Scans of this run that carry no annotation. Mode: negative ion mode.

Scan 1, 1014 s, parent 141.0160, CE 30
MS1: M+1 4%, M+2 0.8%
strong (>30%): 59.0126
medium (5-30%): 54.9032 77.8745 123.9582

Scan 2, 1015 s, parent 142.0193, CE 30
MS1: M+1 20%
strong (>30%): 59.0127 60.0161 90.0563
medium (5-30%): 53.0471 65.9744

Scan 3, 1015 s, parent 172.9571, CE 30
strong (>30%): 154.9465
medium (5-30%): 172.9572

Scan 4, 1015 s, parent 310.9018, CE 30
strong (>30%): 274.8808 292.8914
weak (<5%): 232.9242

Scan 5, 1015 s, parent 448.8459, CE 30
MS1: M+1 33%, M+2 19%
strong (>30%): 412.8250

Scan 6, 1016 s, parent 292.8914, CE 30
strong (>30%): 274.8809
medium (5-30%): 232.9244 292.8914

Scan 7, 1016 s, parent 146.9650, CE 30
strong (>30%): 61.9873
medium (5-30%): 54.1785 54.2306 57.2716 65.5245 66.7883 66.8272 85.8942 86.6151 104.6821 126.7197

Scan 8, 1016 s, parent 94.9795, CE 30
strong (>30%): 76.9690
medium (5-30%): 94.9796

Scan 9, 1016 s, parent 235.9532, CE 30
strong (>30%): 61.9872
weak (<5%): 217.9091

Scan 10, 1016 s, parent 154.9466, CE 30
strong (>30%): 59.0127
medium (5-30%): 154.9464
weak (<5%): 136.9358

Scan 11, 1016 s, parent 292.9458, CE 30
strong (>30%): 274.8808
medium (5-30%): 232.9243

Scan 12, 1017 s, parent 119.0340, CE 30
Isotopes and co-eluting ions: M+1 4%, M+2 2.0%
strong (>30%): 60.9895 76.9416 77.9728 116.1476

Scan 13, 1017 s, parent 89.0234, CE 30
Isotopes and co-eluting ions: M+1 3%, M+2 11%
strong (>30%): 89.0234
weak (<5%): 60.9920 71.0128 80.6817

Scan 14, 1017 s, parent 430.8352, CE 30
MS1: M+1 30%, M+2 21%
strong (>30%): 412.8247

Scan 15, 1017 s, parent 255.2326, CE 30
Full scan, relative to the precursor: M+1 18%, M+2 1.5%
strong (>30%): 255.2328
medium (5-30%): 154.9465 172.9572
weak (<5%): 176.9285 194.9394 236.9373

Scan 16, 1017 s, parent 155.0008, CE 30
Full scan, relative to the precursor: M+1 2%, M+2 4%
strong (>30%): 59.0127
weak (<5%): 136.9358

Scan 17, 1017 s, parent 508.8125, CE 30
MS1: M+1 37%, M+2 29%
strong (>30%): 490.8016 508.8123
weak (<5%): 412.8245

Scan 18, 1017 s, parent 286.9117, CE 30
strong (>30%): 232.9244

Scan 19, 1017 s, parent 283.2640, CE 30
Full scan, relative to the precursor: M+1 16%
strong (>30%): 283.2642
weak (<5%): 201.0251

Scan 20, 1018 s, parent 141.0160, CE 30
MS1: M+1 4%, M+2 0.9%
strong (>30%): 59.0127
medium (5-30%): 52.0007 54.0842 66.1951 83.5573 91.2824 103.4122 106.3247 107.2875 107.7823 137.8062

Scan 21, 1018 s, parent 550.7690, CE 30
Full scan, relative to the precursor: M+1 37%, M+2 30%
strong (>30%): 532.7582 550.7692
medium (5-30%): 274.8806
weak (<5%): 72.0319 206.1213 281.9008 315.2991 348.7997 416.3151 508.8114

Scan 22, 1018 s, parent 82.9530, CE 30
strong (>30%): 82.9531
weak (<5%): 66.9581

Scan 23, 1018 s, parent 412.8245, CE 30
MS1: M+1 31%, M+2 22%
strong (>30%): 412.8247
weak (<5%): 82.9530 395.8202

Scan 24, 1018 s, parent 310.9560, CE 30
strong (>30%): 274.8807 292.8912

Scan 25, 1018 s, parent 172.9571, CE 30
strong (>30%): 154.9465
medium (5-30%): 172.9572

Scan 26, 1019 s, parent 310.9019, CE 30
strong (>30%): 274.8808 292.8913
weak (<5%): 232.9245

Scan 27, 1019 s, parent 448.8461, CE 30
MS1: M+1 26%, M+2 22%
strong (>30%): 412.8249

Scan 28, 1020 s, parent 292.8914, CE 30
strong (>30%): 274.8809
medium (5-30%): 232.9245 292.8915

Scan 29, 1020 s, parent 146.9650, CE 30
strong (>30%): 61.9872
medium (5-30%): 59.0734 79.0883 121.1133

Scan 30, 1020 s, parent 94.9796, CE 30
strong (>30%): 76.9689
medium (5-30%): 94.9796

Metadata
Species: Mus musculus
Acquired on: Thermo Q Exactive HF-X Orbitrap
Preparation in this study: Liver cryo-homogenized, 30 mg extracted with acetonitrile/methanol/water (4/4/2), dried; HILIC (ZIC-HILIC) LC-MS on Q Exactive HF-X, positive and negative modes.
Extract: acetonitrile/methanol/water 4/4/2
Genotype: hepatic Pptc7 knockout
Material: Liver
Treatment: fasting 18 h
Method: HILIC negative mode
Project: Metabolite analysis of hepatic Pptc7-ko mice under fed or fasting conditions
